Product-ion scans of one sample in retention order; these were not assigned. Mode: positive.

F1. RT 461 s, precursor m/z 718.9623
109.1010 42; 133.0825 52; 184.0735 1000; 185.0748 72; 261.1270 37; 305.1560 46; 309.2796 920; 310.2838 211; 393.2109 40; 575.5039 35

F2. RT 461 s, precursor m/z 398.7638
124.9977 173; 163.0150 365; 181.0280 90; 184.0765 130; 319.1931 406; 320.2012 179; 331.2143 147; 337.2069 1000; 338.2138 286; 339.2217 166

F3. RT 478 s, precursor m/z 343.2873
82.0598 49; 100.0766 56; 124.9989 175; 135.1156 78; 184.0731 1000; 185.0799 108; 236.2359 53; 264.2693 443; 265.2702 113; 282.2788 82

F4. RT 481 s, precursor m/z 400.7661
86.0965 41; 125.0000 82; 163.0137 68; 184.0743 1000; 185.0790 66; 264.2716 106; 272.9937 47; 319.1936 47; 337.2066 147; 339.2252 38

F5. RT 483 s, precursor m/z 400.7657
125.0007 129; 184.0740 1000; 185.0792 49; 256.0060 70; 258.0018 91; 260.0008 38; 264.2709 68; 273.9973 39; 337.2056 128; 339.2261 49

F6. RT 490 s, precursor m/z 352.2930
86.0941 20; 125.0003 173; 184.0740 1000; 185.0763 72; 236.2365 60; 256.2670 35; 264.2690 562; 265.2705 104

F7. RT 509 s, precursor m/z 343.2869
86.0926 57; 98.0747 49; 98.9836 86; 125.0008 198; 184.0732 1000; 262.2510 139; 264.2683 392; 284.2914 184

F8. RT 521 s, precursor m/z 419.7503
125.0002 281; 140.9826 181; 163.0137 597; 166.9998 185; 169.0177 154; 184.0737 1000; 185.0129 290; 189.0045 209; 203.0248 176; 209.0148 178

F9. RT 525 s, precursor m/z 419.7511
125.0016 349; 140.9836 212; 163.0159 498; 169.0165 164; 174.9904 179; 181.0248 208; 184.0730 1000; 185.0083 180; 189.0043 212; 229.0369 233

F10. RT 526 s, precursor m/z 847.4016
124.9997 44; 147.0468 84; 167.0523 41; 184.0718 1000; 185.0761 60; 440.8513 43; 478.3362 40; 502.3279 38; 504.3460 41; 847.3995 965

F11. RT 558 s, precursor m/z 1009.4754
123.1174 48; 133.0782 59; 145.0724 49; 147.0479 130; 191.0747 147; 203.1274 49; 235.1048 61; 323.1480 49; 701.3734 46; 1009.4660 1000

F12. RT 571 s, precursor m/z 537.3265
253.0421 884; 254.0444 106; 282.2763 614; 283.2798 132; 309.1073 1000; 310.1060 203; 365.1681 689; 366.1704 152; 422.2371 136; 499.2699 200

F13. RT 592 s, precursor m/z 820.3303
133.0831 124; 146.9810 101; 147.0473 156; 184.0736 1000; 185.0726 125; 189.0931 72; 233.1214 42; 577.5223 86; 818.5659 47; 820.3350 166

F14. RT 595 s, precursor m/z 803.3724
145.0646 225; 146.9805 244; 147.0475 189; 184.0729 1000; 189.0943 98; 621.4810 260; 622.4887 115; 623.4998 103; 745.4755 134; 747.4896 125

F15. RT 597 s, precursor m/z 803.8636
146.9817 162; 147.0433 71; 184.0732 1000; 600.5096 44; 621.4837 126; 623.4908 44; 624.5117 33; 745.4753 46; 746.4869 45; 803.8641 79

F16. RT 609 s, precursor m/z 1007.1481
133.0854 116; 147.0427 82; 191.0797 63; 269.2420 74; 307.2643 546; 308.2706 145; 309.2802 1000; 310.2806 242; 927.5986 68; 1007.1483 875

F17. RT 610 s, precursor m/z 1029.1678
133.0851 107; 149.1364 86; 235.1006 70; 307.2628 385; 308.2699 95; 309.2803 724; 310.2837 318; 525.2911 78; 949.6037 81; 1029.1600 1000

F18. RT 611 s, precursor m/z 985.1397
123.1130 47; 133.0852 49; 281.2479 59; 307.2636 272; 308.2656 67; 309.2772 607; 310.2833 133; 481.2665 47; 906.0837 49; 985.1332 1000

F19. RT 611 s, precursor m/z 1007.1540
305.1597 69; 307.2658 433; 309.2790 838; 310.2823 209; 333.2741 96; 393.2232 94; 525.2764 69; 927.5745 71; 927.6234 73; 1007.1497 1000

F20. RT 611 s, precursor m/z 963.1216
133.0866 113; 188.1077 77; 307.2626 234; 308.2711 109; 309.2823 561; 310.2862 147; 437.2447 73; 481.2458 59; 884.0776 100; 963.1197 1000

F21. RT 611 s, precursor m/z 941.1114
133.0858 194; 147.0465 109; 177.1112 77; 281.2466 108; 283.2649 79; 307.2610 388; 309.2778 597; 310.2804 174; 481.2599 88; 941.1096 1000

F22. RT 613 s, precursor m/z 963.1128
133.0842 82; 147.0481 87; 177.1092 102; 191.0737 91; 307.2666 390; 308.2760 116; 309.2779 674; 310.2846 243; 569.3070 95; 963.1226 1000

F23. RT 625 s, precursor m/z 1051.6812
95.0810 78; 137.0590 57; 177.1132 55; 189.0973 53; 283.2526 117; 309.2781 1000; 310.2805 275; 393.2077 50; 525.3528 56; 1051.6810 426

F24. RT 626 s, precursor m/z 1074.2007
89.0612 50; 133.0848 45; 177.1103 48; 283.2578 82; 305.1601 81; 309.2766 1000; 310.2831 244; 569.2979 48; 986.6721 71; 1074.1978 611

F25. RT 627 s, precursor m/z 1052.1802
133.0837 51; 177.1136 107; 283.2639 165; 305.1377 47; 309.2791 899; 310.2812 261; 964.6392 47; 974.1649 40; 999.8302 40; 1052.1838 1000

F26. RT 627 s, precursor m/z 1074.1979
283.2602 74; 309.2777 958; 310.2818 234; 481.2716 61; 986.1352 63; 986.6578 50; 994.6337 59; 995.1272 56; 1039.1931 58; 1074.2009 1000

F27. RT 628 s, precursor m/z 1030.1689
133.0826 25; 265.2579 25; 283.2659 44; 305.1535 28; 309.2767 609; 310.2813 133; 525.3002 30; 994.6432 23; 1027.1930 21; 1030.1715 1000

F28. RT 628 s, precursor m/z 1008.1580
177.1150 30; 273.2566 27; 283.2635 45; 309.2769 635; 310.2812 219; 311.2870 40; 393.2114 28; 613.4171 24; 1005.6515 23; 1008.1594 1000

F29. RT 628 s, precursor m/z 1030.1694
147.0470 23; 177.1126 25; 309.2786 398; 310.2808 125; 525.2870 24; 526.2832 15; 569.3061 21; 942.1155 16; 1027.6719 16; 1030.1707 1000

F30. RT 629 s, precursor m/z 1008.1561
133.0857 27; 177.1115 20; 309.2783 479; 310.2784 108; 525.2949 16; 526.3009 16; 657.4530 16; 701.4810 19; 929.0938 18; 1008.1553 1000

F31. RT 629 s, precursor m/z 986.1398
133.0862 38; 265.2517 21; 283.2695 21; 309.2260 44; 309.2782 527; 310.2818 143; 349.1796 20; 745.5070 23; 898.0817 20; 986.1390 1000

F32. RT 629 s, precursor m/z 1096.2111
133.0887 114; 309.2769 915; 310.2766 239; 311.2803 56; 525.3768 56; 1007.6362 60; 1008.1385 59; 1008.6569 150; 1029.6562 51; 1096.2013 1000

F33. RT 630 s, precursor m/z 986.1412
133.0853 17; 177.1079 9; 283.2638 10; 309.2774 338; 310.2820 81; 311.2868 18; 907.0945 9; 983.6705 9; 984.6146 10; 986.1404 1000

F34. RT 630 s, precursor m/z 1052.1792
133.0849 24; 177.1120 29; 309.2773 382; 310.2807 83; 964.1075 22; 964.1523 20; 964.6354 33; 965.1288 26; 1049.6996 24; 1052.1812 1000

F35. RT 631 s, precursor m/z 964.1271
133.0839 24; 265.2529 28; 283.2658 14; 309.2798 397; 310.2841 78; 311.2833 29; 569.3242 18; 569.4146 13; 962.5952 14; 964.1288 1000

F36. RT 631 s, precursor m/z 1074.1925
309.2804 485; 310.2789 138; 525.2943 36; 569.3122 32; 985.6584 37; 986.1292 48; 986.1912 34; 986.6401 57; 987.1386 55; 1074.1919 1000

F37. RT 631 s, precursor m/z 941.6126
133.0851 15; 265.2491 29; 283.2619 19; 309.2793 579; 310.2837 83; 311.2899 15; 437.2228 21; 525.2782 16; 938.6071 20; 941.6129 1000

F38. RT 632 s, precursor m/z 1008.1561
133.0841 22; 309.2798 240; 310.2834 58; 311.2859 14; 481.2646 16; 920.0883 11; 920.6238 16; 928.6157 11; 964.1295 12; 1008.1655 1000

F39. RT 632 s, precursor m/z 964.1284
133.0864 12; 305.1534 10; 309.2785 240; 310.2830 60; 311.2896 10; 525.2916 12; 569.3140 8; 920.6083 7; 961.6311 13; 964.1287 1000

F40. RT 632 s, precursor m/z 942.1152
133.0851 16; 261.1246 9; 265.2486 12; 283.2612 14; 309.2794 262; 310.2813 70; 311.2873 13; 701.4957 10; 939.6152 15; 942.1135 1000

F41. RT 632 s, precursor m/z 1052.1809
309.2779 335; 310.2811 106; 311.2860 21; 481.2570 18; 525.2827 24; 613.3423 21; 657.4537 19; 964.1272 54; 964.6193 43; 1052.1812 1000

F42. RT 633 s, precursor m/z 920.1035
133.0883 18; 265.2500 17; 283.2716 13; 305.1613 14; 309.2788 406; 310.2822 86; 481.2725 18; 569.3984 13; 875.5777 12; 920.1002 1000

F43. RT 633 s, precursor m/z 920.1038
261.1269 13; 283.2582 12; 309.2788 383; 310.2838 102; 311.2877 15; 482.2759 11; 525.2938 12; 569.4016 13; 789.5433 13; 920.1004 1000

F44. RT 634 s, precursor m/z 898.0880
89.0588 19; 133.0817 24; 177.1129 21; 283.2524 25; 309.2773 495; 310.2824 104; 311.2787 18; 354.3201 20; 437.2364 19; 898.0885 1000

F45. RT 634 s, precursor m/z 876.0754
121.1006 34; 137.0593 35; 177.1158 38; 283.2668 51; 284.2625 31; 309.2802 682; 310.2849 106; 311.2833 34; 393.2165 29; 876.0735 1000

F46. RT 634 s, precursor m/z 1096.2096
309.2780 1000; 310.2791 188; 569.3009 74; 613.3638 70; 986.1509 139; 1007.6499 72; 1008.1603 90; 1008.6724 110; 1009.1728 114; 1096.2125 461

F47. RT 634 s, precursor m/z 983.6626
133.0855 48; 265.2526 54; 309.2783 1000; 310.2816 219; 525.2854 46; 569.3195 46; 897.5855 140; 898.0817 124; 898.5881 89; 899.1039 46

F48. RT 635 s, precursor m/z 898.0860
133.0872 15; 265.2549 12; 283.2610 12; 309.2367 17; 309.2782 286; 310.2848 74; 525.2969 9; 525.3750 12; 701.4871 9; 898.0875 1000

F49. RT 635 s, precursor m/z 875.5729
144.0804 16; 247.2368 20; 265.2525 56; 283.2679 21; 309.2779 452; 310.2816 109; 481.2612 21; 569.4030 30; 745.5076 16; 875.5768 1000

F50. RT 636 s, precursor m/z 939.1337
133.0865 69; 309.2786 1000; 310.2824 186; 311.2847 28; 481.2595 30; 481.3507 34; 569.4055 38; 853.5656 60; 854.0630 40; 854.5616 37

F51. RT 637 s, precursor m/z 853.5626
133.0836 34; 221.1348 25; 265.2619 22; 273.2597 22; 305.1508 31; 309.2790 453; 310.2819 174; 437.2411 22; 481.2508 23; 853.5616 1000

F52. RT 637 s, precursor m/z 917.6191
133.0885 53; 265.2502 62; 309.2782 1000; 310.2828 185; 349.1886 38; 437.2378 46; 569.3960 42; 831.5466 77; 832.0631 41; 832.5408 39

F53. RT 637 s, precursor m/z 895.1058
133.0849 55; 265.2500 33; 283.2648 36; 309.2789 1000; 310.2832 245; 311.2896 40; 437.2325 36; 481.2664 57; 525.2948 28; 745.4913 27

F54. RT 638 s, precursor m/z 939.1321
133.0879 45; 265.2506 52; 309.2800 1000; 310.2803 270; 525.2928 62; 525.3833 45; 613.4263 51; 853.5713 60; 854.0576 97; 854.5627 64

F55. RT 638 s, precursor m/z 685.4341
349.1454 8; 685.4369 1000

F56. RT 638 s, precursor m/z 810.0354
151.1476 31; 155.1487 32; 184.0733 1000; 265.2494 44; 280.2809 30; 309.2821 130; 310.2866 57; 626.5374 32; 639.5017 30; 810.0377 116

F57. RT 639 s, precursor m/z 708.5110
439.2039 129; 495.2663 715; 496.2762 228; 551.3284 1000; 552.3293 380; 607.3882 687; 608.3989 294; 609.3930 73; 663.4538 518; 664.4603 220

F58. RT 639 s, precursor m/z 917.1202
309.2768 1000; 310.2802 260; 437.2470 44; 481.2634 66; 482.2739 37; 525.2957 72; 526.2906 37; 569.4033 54; 657.3804 38; 832.0560 51

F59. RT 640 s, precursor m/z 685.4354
685.2512 9; 685.4364 1000

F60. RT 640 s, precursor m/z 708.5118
439.2023 175; 495.2664 1000; 496.2664 326; 551.3285 947; 552.3311 365; 607.3915 848; 608.3924 309; 609.4006 83; 663.4566 482; 664.4618 229

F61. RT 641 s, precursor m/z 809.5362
146.9798 67; 184.0737 1000; 185.0754 86; 309.2814 142; 310.2842 65; 624.5682 33; 685.4286 38; 749.5184 42; 806.5924 30; 809.5461 162

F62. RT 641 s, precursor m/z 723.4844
439.2059 183; 495.2648 875; 496.2693 265; 551.3309 734; 552.3284 286; 607.3906 438; 608.3891 127; 663.4585 154; 685.4367 1000; 686.4399 321

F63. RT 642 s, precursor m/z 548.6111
546.5931 112; 548.6113 1000

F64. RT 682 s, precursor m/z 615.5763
190.9833 47; 615.5829 1000

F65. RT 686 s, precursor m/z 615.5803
115.9621 29; 615.5770 1000

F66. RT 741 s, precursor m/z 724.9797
582.0182 129; 602.0245 73; 681.9551 125; 683.9531 210; 685.9425 73; 701.9608 1000; 702.9596 171; 703.9598 395; 711.9569 195; 713.9510 83

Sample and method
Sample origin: Homo sapiens
MS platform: maXis
Sample: material: plasma
Data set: S aureus infection biomarkers
Tags: GNPS, Metabolomics, plasma, human
